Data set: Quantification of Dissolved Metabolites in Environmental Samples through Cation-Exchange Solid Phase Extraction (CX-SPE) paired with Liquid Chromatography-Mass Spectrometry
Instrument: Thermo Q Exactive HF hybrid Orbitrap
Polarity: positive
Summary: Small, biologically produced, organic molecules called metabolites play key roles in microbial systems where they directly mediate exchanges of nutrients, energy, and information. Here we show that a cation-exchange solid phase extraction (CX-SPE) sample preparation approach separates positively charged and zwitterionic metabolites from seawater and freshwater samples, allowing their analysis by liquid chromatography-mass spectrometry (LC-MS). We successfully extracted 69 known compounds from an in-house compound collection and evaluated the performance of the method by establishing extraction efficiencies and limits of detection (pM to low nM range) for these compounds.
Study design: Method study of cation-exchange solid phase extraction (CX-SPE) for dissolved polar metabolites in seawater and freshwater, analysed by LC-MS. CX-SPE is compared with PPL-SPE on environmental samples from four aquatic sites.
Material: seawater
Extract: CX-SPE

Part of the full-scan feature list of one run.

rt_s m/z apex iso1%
102 169.086 5.5e4 -
102 227.128 5.0e4 -
102 278.175 4.5e4 -
102 253.144 3.7e4 -
102 206.154 3.7e4 -
102 241.086 3.7e4 -
102 258.170 3.6e4 -
102 223.133 3.0e4 -
102 150.128 3.0e4 -
103 149.060 1.1e5 -
103 203.107 9.9e4 -
103 211.133 7.7e4 -
103 193.123 6.7e4 -
103 123.117 6.6e4 -
103 151.112 6.4e4 -
103 145.122 5.9e4 -
103 248.165 5.8e4 -
103 279.171 5.4e4 -
103 280.155 5.4e4 -
103 177.091 5.4e4 -
103 211.097 5.3e4 -
103 425.179 5.1e4 -
103 246.149 5.1e4 -
103 304.155 4.4e4 -
103 209.118 4.3e4 -
103 229.144 4.2e4 -
103 304.191 3.6e4 -
103 291.159 3.3e4 -
104 197.100 1.1e5 -
104 318.170 8.9e4 -
104 245.186 8.3e4 -
104 248.128 8.1e4 -
104 244.134 7.7e4 -
104 235.075 7.3e4 -
104 476.307 6.8e4 -
104 384.222 6.6e4 -
104 240.196 6.2e4 -
104 288.160 6.0e4 -
104 213.160 6.0e4 -
104 227.164 6.0e4 -
104 232.170 5.6e4 -
104 266.175 5.4e4 -
104 225.196 5.3e4 -
104 207.138 5.2e4 -
104 235.097 5.0e4 -
104 195.102 4.5e4 -
104 247.097 4.3e4 -
104 337.209 4.3e4 -
104 218.154 4.2e4 -
104 216.139 4.1e4 -
104 102.055 4.0e4 -
104 286.144 4.0e4 -
104 370.963 3.9e4 -
104 353.207 3.9e4 -
104 316.155 3.7e4 -
104 207.102 3.6e4 -
104 244.155 3.5e4 -
104 220.170 3.4e4 -
104 210.186 3.3e4 -
104 285.112 3.2e4 -
104 279.156 2.9e4 -
105 189.091 1.2e5 -
105 302.244 1.1e5 -
105 253.086 9.6e4 -
105 382.441 8.8e4 38
105 155.107 8.5e4 -
105 169.123 7.4e4 -
105 209.154 7.4e4 -
105 209.100 7.2e4 -
105 250.144 7.2e4 -
105 236.165 6.9e4 -
105 232.133 6.1e4 -
105 234.149 5.9e4 -
105 276.160 5.6e4 -
105 252.160 5.4e4 -
105 208.170 4.8e4 -
105 250.180 4.6e4 -
105 242.118 4.1e4 -
105 256.059 3.9e4 -
105 175.112 3.9e4 -
105 126.078 3.7e4 -
105 290.139 3.7e4 -
105 260.165 3.7e4 -
105 345.181 3.6e4 -
105 284.128 3.6e4 -
105 320.186 3.6e4 -
105 93.070 3.5e4 -
106 289.249 6.3e4 -
106 145.134 5.7e4 -
106 230.085 5.6e4 -
106 237.170 4.8e4 -
106 133.101 4.5e4 -
106 136.112 4.4e4 -
106 288.123 3.8e4 -
106 314.139 3.5e4 -
106 200.128 3.2e4 -
107 131.107 1.2e5 -
107 166.144 1.2e5 -
107 164.107 1.1e5 -
107 89.072 6.0e4 -
107 148.112 3.6e4 -
108 109.102 1.2e5 -
108 183.102 1.0e5 -
108 262.144 8.5e4 -
108 234.113 8.4e4 -
108 179.128 6.7e4 -
108 207.149 5.8e4 -
108 177.128 4.7e4 -
108 201.091 4.1e4 -
108 169.142 4.1e4 -
109 163.112 8.7e4 -
109 159.149 8.4e4 -
109 286.157 7.0e4 -
109 111.081 6.0e4 -
109 182.081 5.2e4 -
109 197.118 4.7e4 -
109 214.180 4.6e4 -
109 113.097 4.3e4 -
110 158.097 1.2e5 -
110 168.066 1.2e5 -
110 204.139 9.2e4 -
110 242.223 8.7e4 -
110 220.133 7.6e4 -
110 137.108 5.7e4 -
110 202.123 5.0e4 -
110 134.097 4.8e4 -
110 265.155 4.2e4 -
110 210.092 4.1e4 -
110 254.175 3.9e4 -
110 141.091 3.8e4 -
110 287.163 3.7e4 -
110 232.155 3.2e4 -
110 183.149 3.1e4 -
111 238.201 1.1e5 -
111 210.170 1.0e5 -
111 204.102 8.2e4 -
111 238.180 7.5e4 -
111 300.113 5.8e4 -
111 179.107 5.4e4 -
111 195.084 5.3e4 -
111 390.285 5.2e4 -
111 260.186 4.5e4 -
111 381.204 4.0e4 -
111 215.127 4.0e4 -
111 227.970 3.8e4 -
111 358.208 3.8e4 -
111 216.160 8.4e4 -
111 175.076 6.9e4 -
111 371.228 6.9e4 -
111 230.118 6.6e4 -
111 231.102 6.0e4 -
111 108.081 5.6e4 -
111 161.096 4.3e4 -
111 116.071 3.6e4 -
111 273.181 3.6e4 -
111 331.202 3.3e4 -
111 162.103 2.7e4 -
112 152.128 1.3e5 -
112 231.171 8.8e4 -
112 186.149 8.5e4 -
112 265.165 7.0e4 -
112 196.133 7.0e4 -
112 218.118 6.8e4 -
112 121.102 5.5e4 -
112 223.154 5.0e4 -
112 240.160 4.1e4 -
112 228.102 3.7e4 -
112 186.092 3.2e4 -
112 193.002 3.1e4 -
113 159.113 7.6e4 -
113 155.053 6.5e4 -
114 314.181 7.7e4 -
114 182.139 6.0e4 -
114 187.080 5.4e4 -
114 164.007 4.1e4 -
114 96.056 3.8e4 -
114 355.935 3.4e4 -
114 156.077 3.4e4 -
114 174.149 3.2e4 -
114 367.210 2.6e4 -
115 206.118 1.2e5 -
115 212.165 1.1e5 -
115 193.134 8.9e4 -
115 200.165 8.2e4 -
115 216.102 7.5e4 -
115 134.090 7.2e4 -
115 271.097 5.4e4 -
115 156.081 5.1e4 -
116 190.123 1.1e5 -
116 115.076 6.2e4 -
116 229.032 5.1e4 -
116 224.165 4.5e4 -
116 320.186 4.4e4 -
116 301.177 3.5e4 -
116 335.197 3.1e4 -
117 187.144 1.3e5 -
117 420.121 6.0e4 -
117 179.118 5.6e4 -
117 157.134 5.2e4 -
117 121.029 5.1e4 -
117 169.134 4.8e4 -
117 490.286 4.7e4 -
117 282.030 4.4e4 -
117 246.243 3.9e4 -
117 277.155 3.8e4 -
117 449.338 3.4e4 -
117 412.390 3.2e4 -
117 274.108 2.9e4 -
118 151.087 1.1e5 -
118 121.065 1.0e5 -
118 316.064 8.3e4 -
118 328.233 7.5e4 -
118 270.113 7.5e4 -
118 341.104 6.5e4 -
118 467.153 5.9e4 -
118 394.234 5.4e4 -
118 615.262 4.6e4 -
118 484.179 3.9e4 -
118 141.037 3.6e4 -
118 126.078 3.3e4 -
119 210.149 1.2e5 -
119 120.081 9.8e4 -
119 136.022 8.8e4 -
119 161.107 7.9e4 -
119 284.197 6.1e4 -
119 397.974 4.6e4 -
119 209.139 4.5e4 -
119 81.071 3.7e4 -
119 205.086 3.7e4 -
120 91.055 1.2e5 -
120 107.086 9.0e4 -
120 343.296 6.6e4 -
120 192.160 4.3e4 -
120 381.239 3.8e4 -
120 294.181 3.3e4 -
120 299.161 3.1e4 -
120 317.208 2.8e4 -
121 435.089 1.1e5 -
121 440.045 9.4e4 -
121 452.116 8.9e4 -
121 131.118 8.7e4 -
121 260.960 6.1e4 -
121 466.982 6.1e4 -
121 195.113 5.4e4 -
122 185.118 1.2e5 -
122 304.133 1.1e5 -
122 179.128 7.8e4 -
122 445.000 7.8e4 -
122 85.065 6.4e4 -
122 191.118 3.4e4 -
123 313.176 1.3e5 -
123 192.102 1.3e5 -
123 248.186 1.2e5 -
123 273.058 9.2e4 -
123 226.090 8.4e4 -
123 446.260 7.8e4 -
123 453.344 7.4e4 -
123 246.170 5.9e4 -
123 216.066 5.7e4 -
123 165.091 5.4e4 -
123 218.139 5.3e4 -
123 194.081 5.2e4 -
123 296.141 5.2e4 -
123 201.113 5.0e4 -
123 442.275 5.0e4 -
123 199.115 4.8e4 -
123 137.096 4.7e4 -
123 296.171 4.3e4 -
123 259.166 4.3e4 -
123 401.248 4.2e4 -
123 316.176 4.2e4 -
123 203.071 3.7e4 -
123 173.129 3.6e4 -
123 219.102 3.4e4 -
123 224.071 3.1e4 -
123 93.070 2.9e4 -
124 111.044 7.1e4 -
124 177.102 4.2e4 -
124 159.092 3.7e4 -
124 171.102 5.8e4 -
125 119.086 2.9e4 -
126 127.021 1.0e5 -
126 153.102 8.0e4 -
126 157.043 7.3e4 -
126 157.084 6.5e4 -
126 160.133 5.5e4 -
126 370.963 5.1e4 -
126 240.102 4.1e4 -
126 191.092 4.0e4 -
126 578.274 3.6e4 -
126 274.195 3.5e4 -
126 197.165 3.4e4 -
126 171.055 3.4e4 -
126 113.060 3.3e4 -
127 174.092 1.2e5 -
127 96.081 9.7e4 -
127 216.159 8.6e4 -
127 134.071 7.7e4 -
127 152.128 4.3e4 -
127 458.025 3.8e4 -
127 216.142 3.3e4 -
127 312.276 3.2e4 -
128 249.124 9.5e4 -
128 340.260 4.8e4 -
128 162.103 3.2e4 -
128 140.986 3.2e4 -
128 170.154 2.9e4 -
129 442.058 1.2e5 -
129 157.076 1.1e5 -
129 143.118 1.1e5 -
129 197.100 1.1e5 -
129 177.112 1.0e5 -
129 271.997 8.4e4 -
129 260.128 7.2e4 -
129 334.202 6.6e4 -
129 445.383 4.2e4 -
129 353.124 3.8e4 -
129 336.326 3.7e4 -
129 272.179 3.6e4 -
129 331.202 2.9e4 -
129 199.097 2.6e4 -
130 165.102 1.3e5 -
130 183.149 6.8e4 -
130 123.056 6.3e4 -
130 134.060 5.5e4 -
130 150.103 4.4e4 -
130 186.185 3.8e4 -
130 653.147 3.8e4 -
130 449.338 3.6e4 -
130 256.155 3.4e4 -
130 253.086 2.7e4 -
131 214.050 1.3e5 -
131 214.126 8.2e4 -
131 122.060 6.9e4 -
131 116.071 3.4e4 -
132 257.027 1.1e5 -
132 200.071 9.9e4 -
132 249.095 5.5e4 -
132 200.107 4.6e4 -
132 286.195 4.2e4 -
132 228.142 3.0e4 -
133 138.066 6.4e4 -
133 211.116 4.5e4 -
133 133.076 4.3e4 -
134 137.071 1.3e5 -
134 129.102 1.0e5 -
135 155.118 1.2e5 -
135 205.086 1.1e5 -
135 187.144 1.1e5 -
135 178.086 1.0e5 -
135 173.117 9.3e4 -
135 97.065 9.2e4 -
135 123.081 8.1e4 -
135 202.087 7.5e4 -
135 204.123 7.3e4 -
135 222.076 6.4e4 -
135 229.155 6.0e4 -
135 254.118 5.9e4 -
135 163.087 5.7e4 -
135 185.129 5.4e4 -
135 316.197 5.3e4 -
135 207.113 5.2e4 -
135 173.129 4.7e4 -
135 84.081 4.7e4 -
135 150.055 3.7e4 -
136 421.111 1.3e5 -
136 141.102 1.3e5 -
136 344.244 1.3e5 -
136 164.071 1.3e5 -
136 183.113 1.2e5 -
136 191.070 1.2e5 -
136 252.123 1.2e5 -
136 242.139 1.2e5 -
136 217.107 1.2e5 -
136 253.155 1.2e5 -
136 182.118 1.1e5 -
136 240.123 1.1e5 -
136 214.144 1.1e5 -
136 223.145 1.1e5 -
136 176.071 1.1e5 -
136 202.144 1.1e5 -
136 167.082 1.1e5 -
136 320.186 1.1e5 -
136 226.144 1.0e5 -
136 121.029 1.0e5 -
136 266.139 1.0e5 -
136 278.139 1.0e5 -
136 246.170 9.8e4 -
136 184.097 9.7e4 -
136 106.066 9.7e4 -
136 244.101 9.7e4 -
136 236.128 9.4e4 -
136 226.108 9.4e4 -
136 225.124 9.2e4 -
136 235.108 9.0e4 -
136 264.123 8.9e4 -
136 230.140 8.8e4 -
136 250.108 8.5e4 -
136 205.097 8.3e4 -
136 265.119 8.3e4 -
